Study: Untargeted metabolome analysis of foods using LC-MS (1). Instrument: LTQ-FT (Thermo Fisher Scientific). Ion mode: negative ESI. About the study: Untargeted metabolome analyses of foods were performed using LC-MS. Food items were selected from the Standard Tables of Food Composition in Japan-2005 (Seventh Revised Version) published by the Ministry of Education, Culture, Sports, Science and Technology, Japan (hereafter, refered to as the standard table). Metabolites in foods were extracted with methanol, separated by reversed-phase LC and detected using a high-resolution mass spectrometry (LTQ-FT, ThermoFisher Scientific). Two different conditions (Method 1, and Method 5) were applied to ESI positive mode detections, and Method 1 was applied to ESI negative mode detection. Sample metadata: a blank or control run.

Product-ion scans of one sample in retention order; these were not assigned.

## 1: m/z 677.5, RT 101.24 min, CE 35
269.2: 46
373.9: 43
385.0: 43
427.4: 81
439.4: 47
498.6: 52
520.1: 43
587.3: 108
593.1: 284
613.2: 1000
614.3: 85
615.5: 445
623.4: 124
625.8: 70
631.4: 78
633.2: 161
633.9: 53
641.3: 406
649.4: 47
657.4: 42
659.2: 102
659.9: 177

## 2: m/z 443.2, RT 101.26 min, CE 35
151.0: 68
237.3: 70
257.3: 65
259.3: 99
277.4: 126
313.4: 66
335.4: 243
337.1: 284
339.4: 66
353.3: 763
355.2: 180
381.5: 86
387.4: 1000
388.3: 102
389.4: 318
396.3: 115
398.2: 74
399.3: 268
406.6: 128
407.4: 386
424.4: 174
425.3: 467

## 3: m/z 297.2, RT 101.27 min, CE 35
253.3: 1000
279.3: 429

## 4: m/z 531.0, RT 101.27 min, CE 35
169.0: 170
218.9: 479
231.0: 123
269.1: 321
281.0: 877
282.0: 68
331.1: 1000
332.1: 118
381.1: 328
385.0: 56
415.4: 52
462.6: 51
463.2: 60
476.8: 68
486.0: 111
487.5: 51
494.0: 75
496.9: 54
512.7: 189
513.4: 598
515.2: 54
531.1: 82

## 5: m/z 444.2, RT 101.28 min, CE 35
146.9: 85
173.0: 86
335.4: 148
336.7: 95
337.3: 122
353.4: 290
354.4: 110
355.4: 87
371.6: 101
385.4: 130
387.4: 1000
388.5: 621
389.4: 271
390.3: 126
397.4: 119
399.5: 139
400.4: 115
407.3: 347
408.4: 261
415.2: 101
425.5: 559
426.3: 380

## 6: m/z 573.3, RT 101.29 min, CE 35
519.4: 1000
555.8: 21

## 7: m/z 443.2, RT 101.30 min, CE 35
145.1: 107
271.3: 155
277.3: 99
295.4: 137
311.2: 92
313.4: 85
335.3: 140
337.2: 200
339.3: 157
352.7: 77
353.4: 1000
355.4: 106
371.3: 75
387.4: 857
388.3: 247
389.4: 341
398.3: 155
399.3: 157
403.4: 87
407.4: 568
424.4: 259
425.4: 307

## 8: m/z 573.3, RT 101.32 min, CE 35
519.5: 1000
555.7: 23

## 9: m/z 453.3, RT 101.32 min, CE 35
200.8: 29
407.4: 934
408.3: 1000
435.2: 83
436.2: 40

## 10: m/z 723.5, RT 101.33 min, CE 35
253.2: 369
297.2: 1000
298.4: 365
315.1: 477
316.1: 210
388.5: 644
390.0: 165
408.3: 276
429.3: 137
496.1: 215
634.0: 119
644.1: 125
648.2: 259
652.2: 178
653.1: 175
655.6: 171
677.6: 114
680.2: 458
688.4: 117
705.7: 693
706.4: 203
707.9: 165

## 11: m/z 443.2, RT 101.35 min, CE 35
164.9: 87
257.3: 93
277.2: 125
301.5: 71
335.3: 232
337.3: 196
339.3: 139
353.3: 882
355.3: 165
371.2: 113
385.2: 108
387.4: 1000
388.9: 272
389.7: 93
398.3: 95
399.3: 249
407.3: 569
411.4: 70
415.3: 84
424.2: 151
425.3: 394
426.9: 100

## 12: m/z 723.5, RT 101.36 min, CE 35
253.4: 496
297.2: 1000
315.2: 458
339.2: 62
387.4: 415
401.5: 152
561.4: 76
593.6: 179
599.0: 83
634.0: 81
643.0: 74
651.3: 134
663.8: 258
669.5: 199
676.5: 85
677.1: 70
679.2: 221
679.9: 61
681.6: 87
687.2: 98
705.1: 273
705.8: 238

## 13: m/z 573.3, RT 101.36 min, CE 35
519.4: 1000

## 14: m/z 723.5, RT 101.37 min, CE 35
251.3: 121
253.3: 400
254.3: 105
279.1: 119
297.3: 1000
298.2: 356
315.0: 270
316.0: 187
387.5: 819
401.5: 133
452.4: 120
463.5: 135
469.6: 105
518.2: 117
579.8: 201
616.1: 140
634.5: 112
664.5: 139
678.5: 251
688.6: 310
706.3: 683
707.0: 118

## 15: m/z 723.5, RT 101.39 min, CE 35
253.3: 791
279.1: 129
297.3: 1000
315.1: 339
387.4: 275
391.8: 113
405.4: 74
465.7: 121
501.5: 68
579.0: 170
593.6: 94
599.8: 75
629.3: 76
634.9: 143
651.5: 192
655.4: 67
663.8: 115
677.5: 98
687.4: 383
704.9: 425
706.2: 447
723.6: 74

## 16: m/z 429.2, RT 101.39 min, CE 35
143.0: 60
158.9: 84
261.2: 55
263.4: 117
281.4: 73
321.4: 111
323.3: 91
325.3: 175
327.3: 65
339.2: 929
341.3: 1000
343.4: 95
355.3: 70
357.3: 152
369.3: 61
385.5: 205
387.5: 52
401.4: 68
410.6: 165
411.5: 541
414.4: 108
429.0: 50

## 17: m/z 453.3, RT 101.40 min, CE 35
200.8: 25
407.4: 1000
408.4: 855
435.2: 72
436.2: 45

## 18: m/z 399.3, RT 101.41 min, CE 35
149.0: 66
165.3: 58
213.0: 62
253.3: 140
256.2: 54
267.3: 54
297.4: 334
309.5: 67
315.2: 306
319.2: 60
325.3: 555
327.3: 243
337.2: 381
339.6: 63
341.3: 72
343.3: 673
345.2: 416
353.3: 83
355.4: 356
359.4: 65
363.2: 181
381.1: 1000

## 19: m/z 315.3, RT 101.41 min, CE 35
253.4: 49
254.4: 1000
297.7: 33
298.3: 640

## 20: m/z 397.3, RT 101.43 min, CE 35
220.4: 25
257.1: 25
325.3: 442
325.9: 21
334.8: 25
335.4: 43
339.2: 48
343.3: 1000
351.5: 85
353.3: 133
361.2: 125
379.2: 231
379.9: 27

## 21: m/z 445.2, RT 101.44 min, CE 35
259.4: 200
277.3: 317
335.3: 410
337.3: 181
353.4: 859
354.4: 494
355.3: 257
381.1: 383
383.2: 353
387.6: 513
388.4: 1000
389.3: 759
390.3: 295
398.4: 380
401.3: 530
407.4: 443
408.4: 613
409.2: 708
426.5: 203
427.5: 905
429.3: 219
437.1: 174

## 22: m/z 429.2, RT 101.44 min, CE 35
144.1: 77
175.9: 122
211.3: 71
233.1: 84
263.2: 203
321.3: 141
325.2: 110
339.3: 1000
341.3: 814
343.3: 98
355.4: 160
357.4: 376
367.0: 122
375.1: 72
383.1: 76
385.4: 164
387.5: 79
393.3: 87
396.1: 105
411.2: 799
413.2: 137
414.5: 115

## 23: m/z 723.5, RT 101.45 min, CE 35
253.2: 711
297.5: 674
315.1: 1000
337.2: 104
387.5: 704
423.3: 108
606.8: 105
609.4: 123
637.0: 107
649.1: 368
651.6: 117
661.0: 121
668.0: 188
669.1: 296
669.9: 153
679.9: 127
684.7: 210
685.8: 122
687.4: 184
697.4: 183
704.8: 347
705.7: 355

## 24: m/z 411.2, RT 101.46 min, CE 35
241.3: 39
263.8: 22
281.2: 197
319.5: 21
321.5: 39
339.3: 758
341.2: 27
346.9: 33
348.5: 21
351.4: 61
357.3: 209
365.5: 65
367.0: 171
374.4: 45
375.1: 36
381.3: 25
383.5: 23
390.3: 62
391.3: 88
392.4: 1000
393.3: 713
395.3: 52

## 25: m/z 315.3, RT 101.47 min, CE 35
253.3: 1000
297.3: 727

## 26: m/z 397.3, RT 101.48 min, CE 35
271.4: 39
317.1: 25
325.4: 925
335.3: 63
337.7: 25
339.4: 35
343.3: 1000
351.6: 30
353.3: 280
355.4: 20
361.2: 114
363.3: 34
377.3: 34
379.3: 345
380.4: 25

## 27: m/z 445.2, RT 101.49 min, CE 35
274.9: 155
277.4: 158
301.3: 227
336.5: 175
337.4: 322
339.4: 286
353.4: 1000
355.5: 568
357.2: 149
381.1: 374
387.3: 141
388.5: 922
389.5: 798
399.3: 163
400.4: 142
401.4: 285
407.2: 327
408.4: 558
409.4: 519
426.5: 269
427.3: 461
429.2: 337

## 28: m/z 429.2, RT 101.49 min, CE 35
179.1: 52
211.2: 55
263.3: 202
271.3: 45
321.2: 108
323.2: 52
325.4: 156
339.3: 860
341.3: 1000
343.2: 109
355.3: 65
357.3: 164
367.5: 64
371.5: 73
383.3: 96
385.4: 52
387.5: 75
393.2: 110
410.5: 151
411.4: 519
413.2: 111
414.4: 65

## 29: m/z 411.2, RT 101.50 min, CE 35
281.4: 71
298.3: 25
321.5: 22
339.4: 1000
353.2: 69
357.4: 442
365.3: 50
366.7: 22
367.3: 160
368.2: 51
371.4: 29
372.9: 24
375.3: 103
380.1: 21
384.0: 29
390.5: 51
391.7: 124
392.3: 767
393.4: 427
395.1: 56

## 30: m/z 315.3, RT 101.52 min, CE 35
253.3: 1000
281.4: 23
297.3: 628

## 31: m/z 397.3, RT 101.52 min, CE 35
150.8: 26
207.2: 20
285.5: 48
315.2: 21
325.3: 793
327.1: 46
335.4: 128
339.3: 38
343.3: 1000
351.3: 58
352.2: 21
353.4: 215
355.3: 26
356.0: 28
359.3: 25
368.0: 25
375.2: 27
379.2: 318
380.4: 31
385.4: 26

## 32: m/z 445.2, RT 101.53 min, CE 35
257.2: 178
335.2: 342
337.1: 228
352.4: 202
353.3: 1000
354.3: 476
355.3: 250
357.2: 181
381.4: 285
387.3: 223
388.3: 934
389.6: 569
390.3: 555
400.5: 200
401.4: 254
407.5: 331
408.4: 205
409.3: 509
417.4: 350
426.2: 499
427.3: 876
428.5: 177

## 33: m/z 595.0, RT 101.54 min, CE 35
531.0: 1000
541.3: 45
549.6: 22
550.5: 21
576.7: 24
577.6: 37

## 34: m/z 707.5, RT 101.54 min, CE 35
297.6: 97
299.3: 1000
311.2: 38
325.2: 43
407.1: 34
463.5: 46
465.6: 84
482.5: 43
615.7: 37
623.5: 51
643.5: 33
644.7: 59
647.8: 37
649.7: 52
651.6: 40
653.5: 338
661.1: 106
663.8: 96
671.4: 127
688.8: 208
689.6: 125
701.8: 47

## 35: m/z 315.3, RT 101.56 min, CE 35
253.3: 1000
297.3: 737

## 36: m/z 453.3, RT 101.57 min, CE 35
407.3: 1000
435.1: 43

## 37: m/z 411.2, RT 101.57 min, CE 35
177.1: 26
263.5: 78
281.3: 101
321.2: 43
323.2: 34
325.6: 48
339.3: 1000
341.2: 75
349.3: 96
351.3: 50
353.3: 55
355.1: 50
357.4: 246
364.9: 31
366.9: 183
374.0: 30
375.2: 35
390.5: 113
391.4: 52
392.4: 684
393.4: 527
395.5: 33

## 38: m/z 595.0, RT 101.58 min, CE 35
531.0: 1000
557.7: 22
577.5: 42
579.6: 25

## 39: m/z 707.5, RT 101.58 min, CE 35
254.6: 72
297.2: 162
298.1: 73
299.3: 1000
359.4: 36
407.2: 44
411.5: 84
468.3: 70
533.3: 49
577.5: 40
609.0: 61
617.3: 54
634.0: 105
644.9: 69
651.5: 39
653.6: 297
661.3: 108
662.7: 84
663.4: 40
670.3: 42
671.4: 277
689.7: 321

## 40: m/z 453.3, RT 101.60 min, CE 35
407.3: 1000
435.0: 51

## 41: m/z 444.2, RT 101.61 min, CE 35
224.3: 123
260.3: 137
278.4: 170
315.0: 99
329.3: 129
335.6: 105
338.3: 126
353.3: 134
354.3: 583
356.8: 110
371.9: 114
387.6: 1000
388.4: 330
389.5: 403
400.3: 150
407.4: 371
408.4: 278
415.6: 138
425.3: 623
428.6: 167
429.7: 112
441.4: 175

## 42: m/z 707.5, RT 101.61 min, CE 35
297.3: 109
298.5: 211
299.4: 1000
315.2: 53
343.2: 53
387.7: 44
401.2: 40
456.2: 40
529.2: 43
593.2: 56
605.8: 61
633.6: 60
642.9: 45
644.7: 101
647.4: 53
649.6: 95
653.4: 373
661.2: 108
663.8: 74
673.7: 64
689.3: 252
690.1: 119

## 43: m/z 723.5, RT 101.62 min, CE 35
253.4: 1000
254.4: 132
297.2: 123
298.4: 140
315.2: 998
316.1: 118
366.2: 188
387.5: 628
388.5: 194
401.5: 210
522.9: 136
537.9: 159
651.7: 173
652.5: 411
656.5: 142
670.0: 196
670.6: 121
678.5: 155
680.0: 481
689.7: 271
705.8: 419
706.5: 349

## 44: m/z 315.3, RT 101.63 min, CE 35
253.3: 61
254.3: 1000
297.7: 75
298.3: 624
301.2: 22

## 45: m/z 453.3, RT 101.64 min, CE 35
407.3: 1000
435.1: 54

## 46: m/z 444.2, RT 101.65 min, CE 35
241.3: 82
255.3: 78
277.5: 100
313.2: 67
318.0: 60
335.4: 116
353.4: 139
354.3: 72
381.9: 82
387.4: 1000
388.4: 338
389.4: 221
398.5: 75
399.5: 261
400.4: 108
407.3: 320
408.4: 353
415.4: 67
425.4: 131
426.4: 76
428.4: 57
429.3: 65

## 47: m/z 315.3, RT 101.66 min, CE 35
253.5: 125
254.4: 1000
298.2: 741

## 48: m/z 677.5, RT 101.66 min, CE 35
298.5: 156
329.5: 163
378.9: 87
427.6: 92
505.6: 105
591.9: 94
593.2: 555
601.1: 129
605.3: 87
612.5: 284
613.1: 1000
615.0: 186
615.8: 507
623.3: 201
631.4: 155
632.1: 178
633.1: 469
634.0: 231
639.3: 219
641.2: 93
642.0: 88
659.7: 632

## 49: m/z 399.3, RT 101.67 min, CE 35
148.9: 50
231.1: 68
253.3: 171
297.3: 325
303.4: 53
305.4: 85
314.9: 84
317.2: 46
325.4: 642
327.3: 292
329.2: 35
337.2: 207
339.4: 59
341.2: 52
343.4: 1000
345.4: 164
353.3: 99
354.4: 59
355.3: 318
363.0: 118
380.1: 122
381.3: 451

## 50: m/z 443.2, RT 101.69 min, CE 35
179.1: 146
197.3: 208
207.4: 126
236.4: 94
259.0: 104
321.4: 153
335.3: 434
337.1: 268
339.3: 206
353.3: 948
355.4: 191
369.6: 115
371.2: 158
386.2: 109
387.4: 1000
389.5: 241
398.3: 129
399.4: 365
407.3: 713
424.4: 374
425.3: 546
426.8: 103

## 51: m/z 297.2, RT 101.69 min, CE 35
253.3: 1000
279.2: 79

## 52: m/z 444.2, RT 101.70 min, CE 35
271.2: 148
295.4: 160
335.3: 158
339.2: 127
341.0: 82
353.3: 159
354.5: 227
355.4: 150
375.3: 69
387.4: 1000
388.5: 166
389.3: 260
390.8: 86
399.4: 261
400.3: 278
407.2: 310
408.4: 152
415.6: 119
416.6: 79
425.3: 388
426.3: 186
441.3: 81

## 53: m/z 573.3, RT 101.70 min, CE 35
519.5: 1000
555.4: 31

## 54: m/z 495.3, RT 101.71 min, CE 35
246.1: 38
262.5: 40
277.3: 68
319.7: 53
349.1: 52
395.3: 70
431.1: 607
433.6: 329
435.6: 124
437.6: 49
441.3: 38
449.4: 104
450.9: 188
451.8: 114
457.5: 119
458.3: 127
459.3: 154
477.2: 1000
478.3: 208
479.4: 500
480.3: 416
495.3: 193

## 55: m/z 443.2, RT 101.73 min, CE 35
199.0: 84
213.1: 53
253.0: 66
275.4: 77
293.1: 67
301.3: 52
331.3: 77
335.1: 161
337.3: 196
339.5: 119
353.3: 831
355.2: 233
381.4: 101
387.4: 1000
388.4: 82
389.4: 166
397.3: 65
398.3: 67
399.3: 281
407.4: 504
424.5: 159
425.4: 383

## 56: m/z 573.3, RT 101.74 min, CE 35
519.5: 1000

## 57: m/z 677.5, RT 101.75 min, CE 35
253.3: 106
269.1: 47
299.2: 42
302.5: 40
339.3: 143
347.1: 64
407.2: 59
563.8: 45
589.3: 76
593.1: 285
596.5: 46
613.0: 471
616.0: 225
616.6: 200
623.3: 132
631.8: 49
633.4: 216
639.1: 94
641.4: 208
658.8: 45
659.7: 1000
677.9: 59

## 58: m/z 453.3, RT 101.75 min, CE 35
407.3: 1000
408.4: 805
435.2: 90
436.3: 33

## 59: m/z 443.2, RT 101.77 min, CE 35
219.2: 79
241.3: 84
257.1: 85
277.2: 182
297.3: 83
321.2: 148
335.4: 324
337.4: 193
339.3: 76
353.3: 852
355.2: 162
371.5: 91
387.6: 959
388.5: 119
389.3: 276
398.2: 140
399.5: 207
406.3: 122
407.4: 1000
415.6: 152
424.4: 139
425.4: 313

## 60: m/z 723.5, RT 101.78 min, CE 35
253.3: 999
297.3: 235
315.2: 1000
339.4: 72
383.8: 56
387.4: 208
389.0: 84
392.1: 87
405.6: 79
620.9: 56
634.0: 84
651.6: 66
660.5: 151
662.8: 60
669.3: 172
677.4: 71
678.5: 75
679.7: 156
685.6: 82
687.5: 81
704.4: 114
705.5: 185
